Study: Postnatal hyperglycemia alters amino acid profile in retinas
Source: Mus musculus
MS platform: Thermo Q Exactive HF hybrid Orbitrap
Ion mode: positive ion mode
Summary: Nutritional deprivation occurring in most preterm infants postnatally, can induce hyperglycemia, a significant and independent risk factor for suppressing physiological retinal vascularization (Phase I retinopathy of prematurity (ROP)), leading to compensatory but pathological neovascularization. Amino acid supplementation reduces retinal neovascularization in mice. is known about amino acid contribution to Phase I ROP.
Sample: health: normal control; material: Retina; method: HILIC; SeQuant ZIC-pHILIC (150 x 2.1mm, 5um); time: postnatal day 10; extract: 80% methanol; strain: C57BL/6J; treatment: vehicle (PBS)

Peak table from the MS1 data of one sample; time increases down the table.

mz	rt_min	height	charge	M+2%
115.0869	7.90	5.7e4	-	-
89.0727	7.90	3.3e4	-	-
74.0873	7.90	3.2e4	-	-
473.1778	7.92	3.4e5	1	-
418.1388	7.92	1.2e5	-	-
117.7345	7.92	7.8e4	-	-
118.4399	7.92	7.1e4	-	-
280.1386	7.92	6.3e4	-	-
393.1765	7.92	6.0e4	-	-
236.1126	7.92	5.4e4	-	-
78.2672	7.92	3.8e4	-	-
178.1072	7.92	3.0e4	-	-
118.1119	7.95	1.3e5	-	-
278.6123	7.95	1.1e5	-	-
123.0556	7.95	1.0e5	-	-
165.0949	7.95	6.0e4	-	-
495.1594	7.95	5.4e4	-	-
445.1647	7.95	3.8e4	-	-
327.0078	7.95	3.7e4	-	-
194.0219	7.97	2.9e5	-	-
118.0161	7.97	2.9e5	-	-
194.0842	7.97	1.2e5	-	-
118.0174	7.97	1.1e5	-	-
149.9575	7.97	1.1e5	-	-
338.1377	7.97	8.6e4	-	-
201.0868	7.97	8.0e4	-	-
192.0240	7.97	7.8e4	-	-
212.0401	7.97	7.5e4	-	-
255.0045	7.97	4.3e4	-	-
215.0939	7.97	3.6e4	-	-
303.2162	7.97	3.2e4	-	-
150.1580	8.00	1.7e5	-	-
105.0566	8.00	1.3e5	-	-
227.0636	8.00	1.2e5	-	-
172.0401	8.00	1.1e5	-	-
150.1242	8.00	1.1e5	-	-
175.0712	8.00	9.9e4	-	-
250.0639	8.00	9.5e4	-	-
140.0680	8.00	8.9e4	-	-
213.0936	8.00	6.3e4	-	-
253.0062	8.00	6.2e4	-	-
301.1704	8.00	5.9e4	-	-
149.9593	8.00	5.7e4	-	-
376.1297	8.00	5.4e4	-	-
204.9363	8.00	3.9e4	-	-
135.0350	8.00	3.7e4	-	-
105.0008	8.00	3.6e4	-	-
701.2048	8.00	3.3e4	-	-
84.0814	8.02	8.3e4	-	-
104.0340	8.02	5.3e4	-	-
150.0336	8.02	4.3e4	-	-
88.0399	8.02	2.9e4	-	-
156.1075	8.05	2.9e5	-	-
129.1023	8.05	2.5e5	-	-
87.0269	8.05	2.5e5	-	-
156.0376	8.05	2.1e5	-	-
106.0503	8.05	1.9e5	-	-
133.0597	8.05	1.9e5	-	-
133.0047	8.05	1.5e5	-	-
250.0506	8.05	1.3e5	-	-
139.0796	8.05	1.2e5	-	-
130.0652	8.05	1.0e5	-	-
140.0443	8.05	1.0e5	-	-
212.1510	8.05	9.8e4	-	-
134.0313	8.05	9.7e4	-	-
143.0728	8.05	9.5e4	-	-
139.0212	8.05	8.7e4	-	-
142.0650	8.05	6.3e4	-	-
104.0725	8.05	6.1e4	-	-
74.0607	8.05	5.3e4	-	-
149.0235	8.05	5.2e4	-	-
115.0215	8.05	4.1e4	-	-
108.0604	8.05	3.8e4	-	-
214.1261	8.05	3.8e4	-	-
149.5542	8.05	3.5e4	-	-
150.5646	8.05	3.0e4	-	-
74.0241	8.05	3.0e4	-	-
431.1688	8.08	3.2e5	1	-
188.1167	8.08	2.2e5	1	-
107.0658	8.08	1.6e5	-	-
121.0399	8.08	1.5e5	-	-
354.1477	8.08	1.3e5	1	-
191.0847	8.08	1.1e5	-	-
148.0429	8.08	1.0e5	-	-
200.0360	8.08	7.5e4	-	-
91.0403	8.08	7.1e4	-	-
93.0453	8.08	6.9e4	-	-
140.0471	8.08	6.6e4	-	-
453.1504	8.08	5.5e4	-	-
213.0936	8.08	4.0e4	-	-
128.0707	8.08	3.7e4	-	-
226.1937	8.08	3.1e4	-	-
206.0944	8.10	2.7e5	1	-
106.0491	8.10	1.3e5	-	-
160.1080	8.10	1.1e5	-	-
157.0784	8.10	8.2e4	-	-
230.0954	8.10	6.0e4	-	-
147.0764	8.10	5.3e4	-	-
283.0740	8.10	4.7e4	-	-
105.0373	8.10	3.9e4	-	-
